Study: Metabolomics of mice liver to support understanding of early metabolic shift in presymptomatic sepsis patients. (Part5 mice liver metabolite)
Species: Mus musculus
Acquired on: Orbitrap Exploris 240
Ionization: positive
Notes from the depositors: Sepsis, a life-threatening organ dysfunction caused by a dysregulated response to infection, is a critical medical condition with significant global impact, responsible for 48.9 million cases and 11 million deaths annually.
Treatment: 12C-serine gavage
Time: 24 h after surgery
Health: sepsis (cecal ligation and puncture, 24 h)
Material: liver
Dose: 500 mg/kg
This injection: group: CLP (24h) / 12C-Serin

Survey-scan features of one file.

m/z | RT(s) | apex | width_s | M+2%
540.269 | 528 | 1.4e6 | 4 | -
467.239 | 528 | 1.2e6 | 4 | -
376.293 | 528 | 1.1e6 | 4 | -
213.148 | 528 | 9.6e5 | 4 | -
879.551 | 528 | 8.7e5 | 3 | -
91.738 | 528 | 8.0e5 | 3 | -
793.597 | 528 | 7.6e5 | 3 | -
101.096 | 529 | 5.6e6 | 24 | -
315.301 | 529 | 1.8e6 | 3 | -
451.276 | 529 | 9.9e5 | 5 | -
72.081 | 529 | 5.6e6 | 47 | -
202.078 | 529 | 2.1e6 | 6 | -
783.552 | 529 | 1.3e6 | 3 | -
331.248 | 530 | 1.2e7 | 4 | 2
310.310 | 530 | 1.3e6 | 12 | -
257.211 | 530 | 1.3e6 | 4 | -
366.285 | 530 | 8.5e5 | 4 | -
87.080 | 531 | 2.6e7 | 3 | -
371.240 | 531 | 1.5e7 | 3 | 3
313.143 | 531 | 7.9e6 | 3 | -
91.054 | 531 | 3.6e6 | 3 | -
205.086 | 531 | 5.3e6 | 5 | -
335.125 | 531 | 1.3e6 | 3 | -
149.023 | 532 | 7.7e6 | 4 | -
279.159 | 533 | 6.6e6 | 4 | -
244.227 | 533 | 5.9e6 | 3 | -
266.209 | 533 | 1.2e6 | 3 | -
361.222 | 535 | 1.7e6 | 3 | -
383.204 | 535 | 8.7e5 | 3 | -
259.190 | 535 | 5.1e6 | 4 | -
297.082 | 535 | 2.0e6 | 3 | -
223.064 | 535 | 8.6e5 | 3 | -
200.201 | 536 | 1.1e7 | 4 | -
389.112 | 536 | 2.2e6 | 3 | 20
222.183 | 536 | 1.4e6 | 3 | -
149.023 | 538 | 1.6e7 | 4 | -
279.159 | 538 | 1.3e7 | 4 | 2
205.086 | 538 | 1.3e7 | 3 | -
163.039 | 538 | 4.1e6 | 3 | -
301.141 | 538 | 3.2e6 | 4 | -
185.117 | 540 | 2.1e6 | 4 | -
271.227 | 542 | 1.4e6 | 5 | -
285.242 | 542 | 7.9e5 | 5 | -
297.204 | 542 | 2.9e6 | 4 | -
257.211 | 543 | 4.2e6 | 5 | -
191.086 | 543 | 2.3e6 | 3 | -
233.190 | 543 | 8.3e5 | 3 | -
275.258 | 543 | 7.7e5 | 3 | -
87.080 | 544 | 2.8e7 | 13 | -
366.285 | 544 | 1.0e7 | 5 | 2
371.240 | 544 | 6.7e7 | 5 | 3
331.248 | 544 | 3.9e7 | 4 | 3
349.258 | 544 | 1.4e7 | 5 | 3
387.214 | 544 | 3.6e6 | 5 | 7
380.301 | 544 | 2.4e6 | 5 | -
719.492 | 544 | 7.8e5 | 3 | -
200.201 | 547 | 1.3e6 | 4 | -
416.367 | 548 | 1.6e6 | 4 | -
87.080 | 549 | 2.7e7 | 3 | -
440.268 | 550 | 2.5e6 | 3 | -
247.227 | 550 | 7.8e5 | 7 | -
336.311 | 550 | 2.2e6 | 4 | -
443.205 | 550 | 1.8e6 | 4 | -
485.811 | 550 | 1.6e6 | 4 | -
421.223 | 550 | 1.3e6 | 3 | -
416.268 | 550 | 1.1e6 | 4 | -
787.926 | 550 | 1.1e6 | 12 | -
319.284 | 550 | 1.0e6 | 3 | -
503.822 | 550 | 8.3e5 | 4 | -
746.562 | 551 | 8.7e5 | 16 | -
459.179 | 551 | 7.6e5 | 4 | -
291.253 | 552 | 1.2e6 | 9 | -
746.510 | 552 | 1.0e6 | 12 | -
709.235 | 552 | 8.3e5 | 9 | -
788.038 | 552 | 1.3e6 | 9 | -
746.616 | 552 | 1.2e6 | 9 | -
788.149 | 552 | 8.0e5 | 10 | -
273.185 | 553 | 1.4e6 | 4 | -
746.668 | 553 | 1.1e6 | 11 | 17
787.871 | 553 | 8.7e5 | 10 | -
746.773 | 553 | 7.8e5 | 11 | -
834.333 | 554 | 1.0e6 | 7 | -
709.185 | 554 | 8.9e5 | 5 | -
834.098 | 554 | 8.2e5 | 9 | -
834.217 | 554 | 8.1e5 | 5 | -
788.093 | 554 | 1.3e6 | 8 | -
746.721 | 554 | 1.2e6 | 7 | -
834.274 | 554 | 1.2e6 | 6 | -
709.285 | 554 | 1.1e6 | 8 | -
787.982 | 554 | 1.1e6 | 12 | -
886.229 | 554 | 1.0e6 | 3 | -
709.385 | 554 | 8.7e5 | 7 | -
399.235 | 555 | 3.6e6 | 5 | -
359.243 | 555 | 2.0e6 | 5 | -
292.248 | 555 | 1.5e6 | 3 | -
709.335 | 555 | 1.3e6 | 9 | -
394.280 | 555 | 1.2e6 | 5 | -
746.404 | 555 | 1.0e6 | 7 | -
746.457 | 555 | 9.6e5 | 11 | -
709.135 | 555 | 8.7e5 | 4 | -
834.392 | 555 | 8.2e5 | 8 | -
945.443 | 555 | 7.6e5 | 3 | -
297.204 | 556 | 4.3e7 | 4 | 2
87.080 | 556 | 2.7e7 | 9 | -
257.211 | 556 | 2.7e7 | 4 | 2
275.222 | 556 | 1.9e7 | 4 | 2
101.096 | 556 | 5.6e6 | 11 | -
460.294 | 556 | 3.5e6 | 3 | -
380.337 | 556 | 3.4e6 | 4 | -
571.418 | 556 | 2.5e6 | 3 | -
183.174 | 556 | 2.3e6 | 4 | -
313.178 | 556 | 2.2e6 | 4 | -
465.249 | 556 | 1.2e6 | 3 | -
487.231 | 556 | 1.1e6 | 4 | -
363.311 | 556 | 7.7e5 | 4 | -
675.557 | 556 | 7.6e5 | 3 | -
834.509 | 556 | 8.6e5 | 7 | -
251.201 | 557 | 3.7e6 | 4 | -
268.227 | 557 | 9.7e5 | 4 | -
191.179 | 557 | 7.9e5 | 5 | -
424.363 | 560 | 3.8e6 | 4 | 4
504.320 | 560 | 3.2e6 | 4 | -
485.811 | 564 | 1.3e6 | 3 | -
503.822 | 564 | 9.2e5 | 3 | -
87.080 | 565 | 2.8e7 | 9 | -
468.389 | 565 | 4.4e6 | 4 | 5
427.267 | 565 | 2.8e6 | 7 | -
422.311 | 565 | 1.9e6 | 5 | -
548.346 | 565 | 1.5e6 | 4 | -
341.305 | 565 | 1.0e6 | 10 | -
381.298 | 565 | 5.2e6 | 11 | 3
376.342 | 565 | 1.1e6 | 11 | -
359.316 | 567 | 3.3e6 | 11 | -
371.327 | 567 | 1.2e6 | 5 | -
512.416 | 568 | 2.7e6 | 5 | 6
592.373 | 568 | 1.4e6 | 4 | -
653.406 | 568 | 8.6e5 | 5 | -
485.811 | 569 | 1.2e6 | 3 | -
631.393 | 569 | 1.1e6 | 6 | -
609.379 | 570 | 1.5e6 | 7 | -
587.366 | 571 | 1.7e6 | 8 | -
556.442 | 571 | 1.6e6 | 4 | -
636.399 | 571 | 1.1e6 | 4 | -
258.243 | 571 | 9.2e5 | 6 | -
565.353 | 572 | 2.1e6 | 8 | -
425.215 | 572 | 1.0e6 | 4 | -
107.070 | 572 | 9.5e5 | 5 | -
247.227 | 573 | 2.6e6 | 4 | -
543.340 | 573 | 2.2e6 | 8 | -
403.233 | 573 | 2.2e6 | 4 | -
329.159 | 573 | 8.3e5 | 4 | -
101.096 | 573 | 5.4e6 | 20 | -
521.327 | 573 | 2.2e6 | 9 | -
291.253 | 574 | 1.3e6 | 3 | -
680.425 | 574 | 9.0e5 | 4 | -
499.314 | 575 | 2.1e6 | 9 | -
477.301 | 575 | 1.7e6 | 9 | -
455.288 | 576 | 9.8e5 | 10 | -
325.199 | 577 | 2.1e6 | 5 | -
285.206 | 577 | 1.5e6 | 4 | -
848.516 | 578 | 9.8e5 | 9 | 19
804.489 | 579 | 1.3e6 | 9 | 15
422.311 | 579 | 1.2e6 | 5 | -
72.081 | 579 | 4.7e6 | 24 | -
427.267 | 579 | 2.7e6 | 5 | -
405.285 | 579 | 8.5e5 | 5 | -
203.128 | 580 | 1.6e6 | 4 | -
760.463 | 580 | 1.4e6 | 9 | 13
87.080 | 581 | 2.7e7 | 15 | -
287.222 | 581 | 1.9e7 | 7 | 2
73.065 | 581 | 6.8e6 | 33 | -
245.175 | 581 | 5.9e6 | 4 | -
309.204 | 581 | 2.1e6 | 7 | -
217.143 | 581 | 1.7e6 | 4 | -
716.437 | 581 | 1.2e6 | 9 | 12
185.117 | 581 | 9.9e5 | 5 | -
231.159 | 581 | 8.2e5 | 4 | -
672.411 | 581 | 1.1e6 | 9 | -
87.080 | 582 | 2.6e7 | 3 | -
101.096 | 583 | 5.4e6 | 5 | -
628.384 | 583 | 7.9e5 | 9 | -
199.169 | 584 | 2.1e7 | 4 | 1
111.117 | 584 | 1.0e7 | 3 | -
304.248 | 584 | 7.1e6 | 4 | 2
485.811 | 587 | 9.4e5 | 3 | -
568.340 | 598 | 8.4e5 | 4 | -
463.131 | 599 | 1.1e6 | 4 | 24
544.340 | 601 | 1.1e6 | 4 | 8
520.340 | 602 | 5.8e6 | 4 | 5
402.358 | 602 | 2.1e6 | 4 | -
272.258 | 602 | 1.4e6 | 5 | -
87.080 | 607 | 2.5e7 | 3 | -
101.096 | 608 | 5.3e6 | 44 | -
73.065 | 609 | 6.4e6 | 4 | -
228.232 | 609 | 9.7e5 | 4 | -
87.080 | 610 | 2.7e7 | 17 | -
299.258 | 612 | 7.7e5 | 8 | -
72.081 | 613 | 4.4e6 | 13 | -
251.047 | 616 | 6.4e6 | 5 | -
363.172 | 616 | 8.2e5 | 4 | -
